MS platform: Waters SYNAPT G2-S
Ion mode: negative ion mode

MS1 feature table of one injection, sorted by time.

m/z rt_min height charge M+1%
379.084 5.15 2.5e2 - -
475.837 5.15 2.3e2 - -
461.200 5.15 2.2e2 - -
257.176 5.23 1.4e3 - -
225.113 5.23 1.2e3 - -
347.206 5.23 9.4e2 - -
263.004 5.23 8.7e2 - -
205.084 5.23 4.3e2 - -
261.111 5.23 3.4e2 - -
143.935 5.23 2.5e2 - -
477.102 5.28 1.2e3 - -
149.061 5.28 1.2e3 - -
401.078 5.28 9.5e2 - -
387.200 5.28 6.2e2 - -
376.161 5.28 6.1e2 - -
441.175 5.28 5.3e2 - -
200.129 5.28 3.8e2 - -
100.934 5.28 2.7e2 - -
316.947 5.34 9.2e2 - -
497.237 5.34 6.8e2 - -
425.142 5.34 6.3e2 - -
239.091 5.34 5.9e2 - -
317.879 5.34 3.2e2 - -
297.899 5.34 2.9e2 - -
520.905 5.34 2.4e2 - -
101.941 5.42 9.0e2 - -
242.943 5.42 8.1e2 - -
186.930 5.42 4.7e2 - -
378.917 5.42 4.6e2 - -
310.930 5.42 4.5e2 - -
515.205 5.42 4.1e2 - -
329.872 5.42 2.1e2 - -
130.966 5.48 1.5e3 - -
347.206 5.48 1.2e3 - -
427.120 5.48 6.6e2 - -
289.884 5.48 6.1e2 - -
243.880 5.48 5.7e2 - -
167.917 5.48 3.0e2 - -
365.885 5.48 2.8e2 - -
194.905 5.48 2.6e2 - -
383.168 5.56 1.5e3 - -
320.152 5.56 1.3e3 - -
235.925 5.56 1.3e3 - -
180.973 5.56 9.8e2 - -
151.923 5.56 7.6e2 - -
223.133 5.56 5.3e2 - -
445.167 5.56 4.6e2 - -
155.071 5.56 3.5e2 - -
365.195 5.61 1.3e3 - -
137.096 5.61 1.0e3 - -
283.049 5.61 8.8e2 - -
172.991 5.61 7.9e2 - -
344.017 5.61 7.8e2 - -
253.106 5.61 7.1e2 - -
281.149 5.69 1.1e3 - -
451.120 5.69 1.0e3 - -
207.102 5.69 9.1e2 - -
433.199 5.69 8.0e2 - -
541.258 5.69 7.3e2 - -
289.104 5.69 6.8e2 - -
361.185 5.69 6.1e2 - -
397.147 5.69 4.6e2 - -
313.108 5.75 5.9e2 - -
437.144 5.81 1.4e3 - -
265.106 5.81 1.1e3 - -
423.126 5.81 1.0e3 - -
497.160 5.81 3.9e2 - -
357.053 5.81 3.0e2 - -
356.113 5.81 2.7e2 - -
228.010 5.89 6.0e2 - -
343.137 5.89 5.2e2 - -
207.931 5.89 3.7e2 - -
336.052 5.89 3.3e2 - -
307.115 5.95 9.8e2 - -
449.237 5.95 8.5e2 - -
399.128 5.95 7.2e2 - -
428.201 5.95 4.3e2 - -
413.141 6.03 1.5e3 - -
385.185 6.03 1.4e3 - -
363.201 6.03 1.3e3 - -
429.136 6.03 1.2e3 - -
396.110 6.03 1.1e3 - -
681.180 6.03 7.0e2 - -
297.132 6.03 6.4e2 - -
745.223 6.09 1.4e3 - -
141.092 6.09 9.3e2 - -
453.136 6.09 8.2e2 - -
231.051 6.09 5.0e2 - -
336.148 6.17 1.4e3 - -
348.147 6.17 1.1e3 - -
457.169 6.17 7.5e2 - -
375.200 6.17 6.5e2 - -
399.164 6.22 1.5e3 - -
386.152 6.22 1.3e3 - -
577.224 6.22 9.1e2 - -
360.184 6.28 1.0e3 - -
595.268 6.28 7.9e2 - -
257.175 6.36 1.4e3 - -
371.206 6.36 1.3e3 - -
459.148 6.36 1.2e3 - -
